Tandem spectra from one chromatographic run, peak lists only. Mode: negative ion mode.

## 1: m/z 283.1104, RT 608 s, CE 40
(283.1107 100)
(267.0790 12)
(268.0914 3)
(216.9902 3)
(194.9887 2)
(262.9953 2)
(223.0016 1)
(166.9927 1)
(174.8636 1)
(66.0503 1)

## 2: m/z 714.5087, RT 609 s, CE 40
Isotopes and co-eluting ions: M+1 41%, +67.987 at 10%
(255.2329 100)
(714.5093 53)
(152.9951 35)
(78.9579 31)
(300.9898 8)
(458.2714 3)

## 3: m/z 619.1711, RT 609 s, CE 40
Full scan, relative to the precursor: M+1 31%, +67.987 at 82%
(301.0113 100)
(300.9669 80)
(112.9852 49)
(261.1851 22)

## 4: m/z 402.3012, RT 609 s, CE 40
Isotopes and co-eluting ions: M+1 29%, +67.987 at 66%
(402.3015 100)
(214.8855 57)
(164.0709 51)
(147.0442 22)
(61.9876 12)
(129.9757 11)
(254.2523 11)
(301.0048 10)
(91.0548 7)
(348.7909 5)
(195.8102 5)
(275.1453 4)

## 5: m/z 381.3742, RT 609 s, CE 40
(381.3784 100)
(301.0100 21)
(116.0718 11)
(300.9659 11)
(96.9598 10)
(174.9573 7)
(146.9607 6)
(335.3350 6)
(313.2773 5)
(176.9617 5)
(361.0029 4)
(340.3187 4)
(340.9452 4)
(81.9325 3)

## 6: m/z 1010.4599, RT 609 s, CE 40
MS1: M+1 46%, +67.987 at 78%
(301.0001 100)
(738.5184 45)
(279.2381 27)
(710.3975 24)
(795.4354 20)
(989.5096 19)
(705.5920 18)
(710.5121 18)
(836.7247 18)
(177.2305 17)
(115.9164 16)
(87.0737 16)

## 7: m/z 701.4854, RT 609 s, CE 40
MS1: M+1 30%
(300.9698 100)
(301.0135 88)
(488.6801 54)
(287.9259 50)

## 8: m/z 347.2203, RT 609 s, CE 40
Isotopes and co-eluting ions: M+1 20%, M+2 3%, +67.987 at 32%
(279.2327 100)
(347.2201 74)
(279.1992 4)
(300.9752 3)

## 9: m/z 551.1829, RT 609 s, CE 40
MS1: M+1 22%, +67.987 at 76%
(112.9844 100)
(347.2215 67)
(279.2330 42)
(300.9794 37)
(255.2334 21)
(180.9742 14)
(184.2090 10)
(287.9054 10)
(222.1624 9)
(52.9155 8)
(399.3186 8)

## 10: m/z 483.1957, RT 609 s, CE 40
(255.2328 100)
(300.9818 54)
(347.2201 47)
(279.2336 46)
(112.9847 42)
(152.9949 33)
(78.9584 13)
(365.6703 7)
(175.0370 7)
(209.0888 6)

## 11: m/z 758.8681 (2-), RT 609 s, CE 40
(213.5278 100)
(301.0103 14)
(279.2340 9)
(255.2328 8)

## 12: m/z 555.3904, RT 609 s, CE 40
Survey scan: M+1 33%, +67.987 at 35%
(215.8958 100)
(555.3918 67)
(225.1157 41)
(215.8698 41)
(300.9766 29)
(495.3363 25)
(301.0139 23)
(255.2356 20)
(270.2558 20)
(99.0081 19)
(243.1259 15)
(331.8889 13)

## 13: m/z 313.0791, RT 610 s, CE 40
(91.0209 100)
(300.9991 43)
(267.2733 18)
(74.9899 17)
(176.9613 13)
(148.9660 11)
(273.0012 11)
(252.9912 11)
(75.0080 10)
(67.9497 8)
(146.9615 7)
(292.9864 7)
(209.0044 6)
(264.9909 6)

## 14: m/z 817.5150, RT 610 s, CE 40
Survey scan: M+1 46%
(301.0023 100)
(80.9647 38)
(710.1852 30)
(708.5229 20)
(612.0197 16)
(380.3557 16)
(81.8934 16)

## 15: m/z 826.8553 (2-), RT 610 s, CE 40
(279.2326 100)
(766.5392 78)
(281.2484 10)
(277.2174 5)
(301.0006 4)
(168.0422 4)

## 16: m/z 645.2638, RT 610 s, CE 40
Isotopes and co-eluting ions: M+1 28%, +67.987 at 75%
(300.9832 100)
(509.2903 25)
(297.2477 13)
(159.1266 13)
(143.9289 12)
(323.1324 11)
(103.0167 10)
(327.2175 10)
(69.0220 10)
(62.9280 10)
(64.0069 9)

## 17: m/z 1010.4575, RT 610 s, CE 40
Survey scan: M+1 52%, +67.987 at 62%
(300.9811 100)
(738.5115 62)
(279.2363 31)
(159.0796 31)
(328.2491 27)

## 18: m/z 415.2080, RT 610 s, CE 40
(279.2330 100)
(347.2220 59)
(301.0129 38)
(300.9681 35)
(112.9857 31)
(369.2849 25)
(216.1976 11)
(193.9050 10)
(218.2255 9)

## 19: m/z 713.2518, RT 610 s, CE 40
(255.2335 100)
(78.9579 66)
(152.9953 63)
(301.0087 45)
(256.2397 33)
(279.2378 33)
(300.9673 27)
(280.2393 22)
(253.2191 17)
(711.7303 17)
(632.1607 14)
(95.9300 13)
(430.7054 12)
(50.0050 12)

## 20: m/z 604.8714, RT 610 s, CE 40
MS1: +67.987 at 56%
(301.0042 100)
(300.9616 26)
(159.0442 21)
(120.0030 16)
(64.0095 16)
(63.0909 14)

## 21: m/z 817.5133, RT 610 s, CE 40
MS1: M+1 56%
(220.0674 100)
(220.0928 70)
(80.9645 61)
(300.9832 47)
(388.3409 36)
(215.9110 33)
(337.7426 32)

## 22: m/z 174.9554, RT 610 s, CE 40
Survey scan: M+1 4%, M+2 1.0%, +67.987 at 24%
(146.9603 100)
(118.9652 29)
(174.9555 16)
(160.9761 5)

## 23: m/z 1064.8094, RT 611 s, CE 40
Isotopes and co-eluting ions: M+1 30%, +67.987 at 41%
(300.9775 100)
(710.3521 39)
(117.6865 21)
(774.5416 20)
(107.2167 18)
(84.1654 16)
(237.6807 15)

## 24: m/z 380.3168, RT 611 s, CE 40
(116.0706 100)
(175.9589 64)
(174.9559 62)
(214.8832 43)
(146.9620 35)
(214.9234 28)
(147.9655 24)
(243.9499 23)
(242.9445 10)
(234.8111 10)
(375.4070 10)
(214.8411 9)
(214.7735 9)
(211.9051 8)

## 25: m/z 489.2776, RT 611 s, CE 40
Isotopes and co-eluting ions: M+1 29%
(283.1104 100)
(489.2785 7)
(267.0789 4)
(283.0766 3)

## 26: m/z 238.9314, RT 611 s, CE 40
(223.0279 100)
(102.9556 56)
(91.0207 7)
(74.9901 5)
(223.0046 5)
(112.9858 4)

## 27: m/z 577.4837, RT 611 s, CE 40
(509.2887 100)
(281.2487 71)
(152.9951 23)
(297.2440 20)
(300.9898 18)
(577.4924 13)
(78.9579 10)
(175.0413 6)
(304.9181 5)
(133.0290 3)
(509.1655 3)

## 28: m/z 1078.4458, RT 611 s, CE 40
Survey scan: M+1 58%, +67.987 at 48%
(300.9951 100)
(710.2382 31)
(738.5168 14)
(1042.9222 13)
(140.0550 13)
(867.5217 13)
(85.9442 12)
(189.9423 11)
(371.6642 11)

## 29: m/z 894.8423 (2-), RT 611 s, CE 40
(300.9724 100)
(221.6829 53)
(301.0359 48)
(221.6619 42)
(1587.9746 33)
(1085.2670 30)

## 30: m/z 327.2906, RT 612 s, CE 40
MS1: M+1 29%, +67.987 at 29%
(327.2906 100)
(59.0126 53)
(146.9378 38)
(102.9477 36)
(215.0399 28)
(190.9280 27)
(301.0054 5)
(306.9832 3)
(242.9886 3)
(221.0200 3)
(281.2900 3)
(278.9891 2)
(318.8386 2)
(164.2040 2)

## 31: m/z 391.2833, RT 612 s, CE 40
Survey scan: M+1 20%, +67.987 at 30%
(391.2826 100)
(301.0034 15)
(323.3010 12)
(255.2317 11)
(323.2610 5)
(300.9614 5)
(343.2679 4)
(341.2483 3)
(323.2245 3)
(279.2723 3)
(375.2560 3)
(209.9213 2)
(118.8976 2)
(78.9586 2)

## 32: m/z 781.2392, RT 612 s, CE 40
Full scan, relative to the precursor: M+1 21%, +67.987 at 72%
(300.9769 100)
(710.0900 37)
(697.2103 22)
(756.8616 22)
(61.0493 21)
(56.0708 21)
(104.8484 20)
(67.9922 19)

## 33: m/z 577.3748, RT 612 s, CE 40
(509.2880 100)
(281.2485 70)
(152.9949 25)
(297.2433 18)
(301.0023 14)
(175.0388 9)
(78.9586 8)
(304.9184 4)
(133.0289 4)
(160.0167 3)
(174.9572 3)
(509.1620 3)
(503.3414 3)

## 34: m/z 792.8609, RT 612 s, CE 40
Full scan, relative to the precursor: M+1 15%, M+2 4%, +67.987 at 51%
(300.9692 100)
(301.0139 88)
(709.7312 74)
(112.9857 47)
(466.6693 27)
(518.7468 24)

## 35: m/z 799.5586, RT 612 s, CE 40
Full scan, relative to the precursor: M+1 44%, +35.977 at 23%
(301.0097 100)
(255.2362 59)
(300.9674 54)
(279.2358 45)
(709.7264 26)
(318.9991 22)

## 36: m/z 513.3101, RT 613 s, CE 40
(513.3107 100)
(104.9527 44)
(96.9590 38)
(240.9289 29)
(301.0130 23)
(112.9855 18)
(300.9691 18)
(308.9198 12)
(472.9941 6)
(172.9420 5)
(414.7858 5)
(57.0337 5)
(202.9379 5)
(167.8947 4)

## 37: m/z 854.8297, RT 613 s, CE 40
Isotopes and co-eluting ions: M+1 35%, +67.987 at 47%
(300.9843 100)
(710.4153 35)
(345.9946 32)
(301.0403 30)
(340.0228 29)
(106.0271 29)

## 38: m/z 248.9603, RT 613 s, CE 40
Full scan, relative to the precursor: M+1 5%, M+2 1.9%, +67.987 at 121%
(112.9844 100)
(180.9722 4)

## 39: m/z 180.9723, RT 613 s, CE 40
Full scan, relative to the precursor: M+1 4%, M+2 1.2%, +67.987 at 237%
(112.9845 100)

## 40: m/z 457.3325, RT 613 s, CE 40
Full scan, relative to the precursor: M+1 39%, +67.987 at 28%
(457.3340 100)
(109.0647 82)
(215.8836 45)
(303.2690 26)
(413.3491 12)
(107.0498 10)
(301.0083 8)
(300.9747 6)
(431.3555 5)
(343.3041 5)
(344.6617 5)
(271.7080 5)
(320.8985 4)
(112.9018 4)

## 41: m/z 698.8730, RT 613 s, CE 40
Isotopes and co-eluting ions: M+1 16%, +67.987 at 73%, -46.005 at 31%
(301.0052 100)
(78.9582 70)
(152.9957 50)
(281.2515 47)
(280.2402 44)
(418.2459 44)
(279.2353 43)
(84.9694 37)
(82.0251 33)

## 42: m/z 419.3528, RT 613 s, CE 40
(419.3570 100)
(300.9839 39)
(151.0774 15)
(136.0533 10)
(399.0122 5)

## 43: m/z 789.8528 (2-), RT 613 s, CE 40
(255.2318 100)
(301.0023 92)
(721.4990 88)
(152.9942 69)
(279.2319 48)
(221.6837 44)
(221.6636 42)
(300.9445 30)
(280.2383 28)
(925.0359 28)
(304.6306 26)
(506.3316 26)
(1432.5105 25)
(245.3021 24)

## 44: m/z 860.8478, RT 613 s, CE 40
(215.9128 100)
(78.9580 64)
(281.2523 54)
(279.2370 45)
(215.9390 38)
(241.0132 33)
(300.9776 32)
(280.2397 25)
(282.2546 25)
(152.9965 21)
(301.0135 18)
(120.1249 14)
(96.9688 14)
(188.8430 13)

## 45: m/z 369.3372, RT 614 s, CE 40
(323.3318 100)
(307.3011 77)
(164.9264 24)
(351.2890 20)
(300.9721 20)
(301.0155 13)
(135.0461 13)
(174.9572 10)
(130.0874 10)
(122.0377 8)
(232.9179 7)
(351.2509 7)
(146.9621 6)
(136.9329 6)

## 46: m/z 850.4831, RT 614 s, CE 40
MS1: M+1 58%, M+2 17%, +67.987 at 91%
(214.2642 100)
(300.9964 79)
(394.3662 24)
(457.7407 22)
(161.1720 22)
(65.9667 22)
(141.0700 20)
(263.9067 20)
(745.2460 20)
(211.8038 19)
(388.0058 18)

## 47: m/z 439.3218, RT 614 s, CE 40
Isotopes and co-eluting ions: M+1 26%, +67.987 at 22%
(439.3236 100)
(300.9877 21)
(214.2732 7)
(112.9849 6)
(180.9757 4)
(84.8982 4)

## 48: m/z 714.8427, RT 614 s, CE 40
(255.2329 100)
(152.9949 36)
(78.9579 28)
(300.9772 5)

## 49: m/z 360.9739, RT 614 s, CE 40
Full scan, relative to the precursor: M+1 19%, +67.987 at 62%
(157.0109 100)
(89.0233 88)
(215.1245 42)
(300.9994 24)
(215.1626 20)
(112.9854 17)
(293.1822 17)
(320.9931 11)
(202.0070 11)
(225.0016 8)
(58.0590 6)

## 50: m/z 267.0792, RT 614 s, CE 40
(267.0793 100)
(251.0477 18)
(247.0031 6)
(98.9553 5)
(226.9940 5)
(178.9931 4)
(206.9891 4)
(252.0593 3)
(115.9214 3)
(216.9913 3)
(69.0613 3)
(190.8969 2)
(140.9967 2)
(199.0010 2)

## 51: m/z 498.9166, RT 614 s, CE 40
(125.0961 100)
(255.2331 90)
(213.8309 60)
(158.9772 56)
(187.0976 48)
(226.9688 33)
(213.7904 31)
(261.1388 24)
(243.1262 18)
(130.9839 14)
(213.7588 13)
(97.0655 13)
(300.9795 13)
(213.8717 10)

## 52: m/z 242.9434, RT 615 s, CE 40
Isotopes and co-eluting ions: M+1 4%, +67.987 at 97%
(174.9554 100)
(146.9603 74)
(118.9652 13)
(214.2082 8)
(160.9761 3)

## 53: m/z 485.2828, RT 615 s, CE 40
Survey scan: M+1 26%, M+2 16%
(485.2829 100)
(214.0851 52)
(300.9979 15)
(53.9199 4)
(62.9635 4)
(151.9530 3)
(79.0788 3)

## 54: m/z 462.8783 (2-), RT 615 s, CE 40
(214.0586 100)
(190.9283 50)
(146.9376 44)
(102.9488 35)
(258.9203 19)
(301.0069 15)
(300.9672 13)
(326.9074 12)
(154.0005 8)
(370.6483 8)
(159.0416 7)
(112.9859 7)
(78.2187 7)

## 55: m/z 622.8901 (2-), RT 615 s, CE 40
(300.9763 100)
(710.8837 37)
(301.0175 37)
(108.2436 21)
(710.7510 20)
(152.9950 19)
(361.1778 18)
(660.6918 18)
(143.9780 18)
(88.5995 15)

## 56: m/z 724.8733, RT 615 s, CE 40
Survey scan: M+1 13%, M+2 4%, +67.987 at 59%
(300.9860 100)
(112.9855 44)
(316.9513 28)
(709.6623 19)
(709.7784 19)
(248.9633 18)
(384.9399 16)
(128.9278 16)
(79.9070 14)
(544.9391 12)
(67.9039 11)

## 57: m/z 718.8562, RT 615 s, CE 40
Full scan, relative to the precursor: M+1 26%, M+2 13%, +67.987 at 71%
(215.1203 100)
(300.9960 27)
(256.2383 13)
(547.9611 9)
(220.0645 9)
(613.1087 9)
(197.9936 9)
(174.9579 9)
(679.1122 8)
(189.0930 8)
(545.6265 8)
(161.0349 8)
(255.2350 8)

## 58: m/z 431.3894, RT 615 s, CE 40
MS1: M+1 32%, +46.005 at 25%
(431.3909 100)
(158.9776 15)
(165.0554 11)
(226.9665 10)
(130.9831 7)
(389.3786 6)
(300.9991 5)
(114.9883 4)
(282.9963 3)
(159.1797 2)
(79.0551 2)
(81.0336 2)
(203.1591 2)
(176.8131 2)

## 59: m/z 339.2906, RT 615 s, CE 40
(339.2948 100)
(255.2328 68)
(301.0024 42)
(183.0116 30)
(271.2317 11)
(298.9973 10)
(202.9951 7)

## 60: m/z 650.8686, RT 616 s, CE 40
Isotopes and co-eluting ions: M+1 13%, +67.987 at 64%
(214.2486 100)
(300.9991 25)
(174.9567 9)
(260.9482 8)
(501.5419 7)

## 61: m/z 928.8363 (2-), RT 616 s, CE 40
(214.7323 100)
(860.5374 37)
(301.0020 26)
(262.8870 9)
(586.8553 9)
(537.7291 8)
(290.6378 8)
(1106.7177 8)
(214.8403 8)
(392.8436 8)
(1006.9747 8)
(1371.2192 8)
(336.5462 8)
(854.9058 8)

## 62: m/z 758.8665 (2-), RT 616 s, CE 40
(300.9701 100)
(301.0134 95)
(279.2321 67)
(710.2012 56)
(1413.5853 45)
(1152.2457 34)
(1371.7056 33)
(613.0163 31)
(159.1344 29)
(137.5221 26)
(137.9806 25)

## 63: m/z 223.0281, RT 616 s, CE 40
(223.0281 100)
(74.9896 8)
(149.0088 8)
(206.9967 4)
(216.1359 3)
(93.0002 2)
(202.9951 1)
(182.9892 1)
(112.9857 1)
(116.9954 1)
(154.9944 1)
(92.9951 1)
(86.9858 1)

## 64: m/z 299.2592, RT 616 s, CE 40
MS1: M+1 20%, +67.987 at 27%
(299.2592 100)
(253.2536 48)
(282.9953 9)
(79.9567 4)
(278.9886 4)
(150.9898 4)
(94.9245 3)
(266.9647 3)
(190.9934 2)
(251.2401 2)
(238.9951 2)
(98.9549 2)
(218.9902 2)
(149.0103 2)

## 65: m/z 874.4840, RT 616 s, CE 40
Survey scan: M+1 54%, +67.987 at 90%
(300.9989 100)
(710.5920 25)
(433.1346 17)
(308.1820 17)
(96.9932 16)

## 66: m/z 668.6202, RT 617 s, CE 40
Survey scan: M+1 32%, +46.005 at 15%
(668.6196 100)
(216.2137 58)
(323.3369 29)
(300.9898 27)
(216.2399 22)
(369.3416 14)
(414.3421 11)
(462.7636 10)
(169.9989 8)
(270.0863 8)
(190.0443 7)
(50.9900 7)

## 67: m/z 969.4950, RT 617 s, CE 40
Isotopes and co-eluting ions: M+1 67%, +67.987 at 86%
(214.2444 100)
(300.9728 15)
(301.0121 14)
(462.2805 8)
(833.5158 8)
(378.0244 7)
(733.0771 7)
(521.1092 6)

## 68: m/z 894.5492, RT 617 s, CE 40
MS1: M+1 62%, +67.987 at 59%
(300.9840 100)
(556.6315 27)
(507.8736 24)
(162.0079 24)
(301.0403 23)

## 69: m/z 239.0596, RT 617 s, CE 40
(223.0281 100)
(102.9557 54)
(91.0211 6)
(74.9896 5)
(112.9852 4)
(149.0100 3)

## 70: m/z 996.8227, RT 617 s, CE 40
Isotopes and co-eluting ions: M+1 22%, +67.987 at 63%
(301.0108 100)
(300.9662 77)
(710.2042 53)
(308.6680 18)
(80.0458 17)
(129.8855 16)

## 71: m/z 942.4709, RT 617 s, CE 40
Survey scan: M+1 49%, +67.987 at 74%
(217.9401 100)
(738.5200 25)
(279.2368 19)
(197.9379 13)
(216.1629 13)
(266.9246 12)

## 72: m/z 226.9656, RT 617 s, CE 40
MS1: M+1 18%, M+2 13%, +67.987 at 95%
(158.9775 100)
(130.9824 89)
(114.9872 18)
(102.9875 13)
(142.9931 11)
(86.9933 10)
(206.9898 9)
(178.9936 9)
(162.9997 8)
(181.0725 6)
(92.9948 4)
(70.9977 4)
(187.0015 4)
(216.8976 3)

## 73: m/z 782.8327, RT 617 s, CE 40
(300.9793 100)
(255.2327 96)
(714.5240 54)
(152.9971 47)
(78.9585 27)
(709.8339 21)
(717.1539 15)
(94.9928 11)

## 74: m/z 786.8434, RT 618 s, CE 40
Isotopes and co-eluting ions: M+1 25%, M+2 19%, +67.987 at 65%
(214.7582 100)
(214.7842 48)
(300.9831 43)
(96.8632 13)
(96.8561 11)
(635.0582 11)

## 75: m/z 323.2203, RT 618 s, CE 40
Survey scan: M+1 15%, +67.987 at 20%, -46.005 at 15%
(255.2327 100)
(323.2206 61)
(300.9971 12)
(302.9901 5)
(279.2720 4)
(255.2050 4)

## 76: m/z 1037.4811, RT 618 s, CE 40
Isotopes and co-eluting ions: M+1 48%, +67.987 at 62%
(300.9904 100)
(833.5211 24)
(255.2372 19)
(709.8284 16)
(709.9432 14)
(503.1765 12)
(97.9117 11)
(159.0567 10)

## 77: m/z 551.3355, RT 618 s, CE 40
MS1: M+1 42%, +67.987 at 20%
(255.2326 100)
(551.3351 61)
(300.9934 60)
(152.9949 57)
(78.9580 50)
(159.1035 31)
(391.2320 30)
(112.9853 22)
(409.2388 21)
(347.2236 12)
(483.2780 11)
(243.7285 10)

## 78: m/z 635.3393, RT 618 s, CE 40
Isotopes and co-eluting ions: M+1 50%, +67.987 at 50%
(112.9858 100)
(300.9738 93)
(255.2370 74)
(301.0207 71)
(112.9778 55)
(120.0510 54)
(382.9813 53)

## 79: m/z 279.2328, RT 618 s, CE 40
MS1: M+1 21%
(279.2329 100)
(238.9967 1)
(259.0018 1)

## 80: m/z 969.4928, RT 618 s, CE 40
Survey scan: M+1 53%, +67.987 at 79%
(214.0026 100)
(301.0066 21)
(833.5311 8)
(213.9823 8)
(612.1236 7)
(230.0388 7)
(335.8464 6)
(98.9652 6)
(462.1749 6)
(552.3803 6)

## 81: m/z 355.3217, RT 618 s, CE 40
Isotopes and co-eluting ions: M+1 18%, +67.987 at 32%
(355.3221 100)
(301.0056 8)
(116.9276 3)
(300.9630 3)
(314.9883 2)
(190.9904 2)
(218.9835 2)
(168.0912 2)
(119.8856 1)
(316.7267 1)
(94.0014 1)

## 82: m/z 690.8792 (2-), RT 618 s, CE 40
(300.9954 100)
(710.3635 18)
(255.2335 17)
(710.2426 16)
(111.8668 13)
(318.3930 12)
(209.0794 12)
(281.9807 11)
(142.2130 11)
(302.5532 11)
(129.7550 10)
(193.4887 10)

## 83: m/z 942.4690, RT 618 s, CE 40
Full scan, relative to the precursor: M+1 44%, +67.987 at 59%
(301.0082 100)
(710.0317 48)
(300.9666 43)
(709.9005 33)
(782.0293 29)
(620.2990 25)
(235.1024 24)

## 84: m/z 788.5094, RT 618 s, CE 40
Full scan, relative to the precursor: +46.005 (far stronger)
(213.9368 100)
(300.9788 23)
(213.9113 14)
(279.2367 9)
(152.9964 9)
(553.9689 7)
(78.9580 6)
(215.1925 6)
(404.4144 6)

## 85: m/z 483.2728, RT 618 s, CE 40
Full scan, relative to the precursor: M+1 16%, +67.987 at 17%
(483.2724 100)
(255.2327 92)
(213.9211 52)
(152.9974 28)
(213.9619 19)
(213.8853 17)
(78.9584 14)
(300.9762 12)
(112.9849 10)
(301.0164 10)
(83.9982 10)
(301.0262 9)
(213.8511 9)
(152.9847 9)

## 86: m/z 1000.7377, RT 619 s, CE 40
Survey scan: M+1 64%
(279.2329 100)
(1000.7394 56)
(78.9578 14)
(301.0015 8)
(602.3118 3)

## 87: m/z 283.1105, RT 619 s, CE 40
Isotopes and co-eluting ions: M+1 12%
(283.1107 100)
(267.0796 11)
(215.0647 8)
(268.0913 2)
(216.9924 1)
(194.9898 1)
(223.0025 1)
(262.9980 1)
(159.1983 1)
(207.2211 1)
(204.7914 1)
(59.0847 1)

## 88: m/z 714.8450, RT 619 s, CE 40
(255.2330 100)
(152.9949 37)
(78.9579 34)
(300.9977 7)
(458.2686 4)
(96.9686 3)

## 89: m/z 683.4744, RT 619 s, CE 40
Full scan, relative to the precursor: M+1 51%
(214.1156 100)
(300.9902 31)
(277.2195 13)
(511.1886 9)
(420.1852 8)
(455.7970 7)
(142.1787 6)
(97.0532 6)

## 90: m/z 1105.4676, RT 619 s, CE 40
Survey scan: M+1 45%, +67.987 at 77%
(301.0134 100)
(300.9534 44)
(711.5612 32)
(398.9703 26)
(226.9211 21)

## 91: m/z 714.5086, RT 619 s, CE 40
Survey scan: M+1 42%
(255.2329 100)
(714.5082 53)
(152.9949 37)
(78.9578 29)
(300.9967 11)
(458.2686 4)
(96.9684 3)

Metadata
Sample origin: Triticum aestivum
Acquired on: Thermo Q Exactive HF-X Orbitrap
This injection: material: grain; method: negative polarity, C18; extract: 80% methanol; strain: Zhengmai 7698; sample source: wheat grains; cultivar: ZM7698
Data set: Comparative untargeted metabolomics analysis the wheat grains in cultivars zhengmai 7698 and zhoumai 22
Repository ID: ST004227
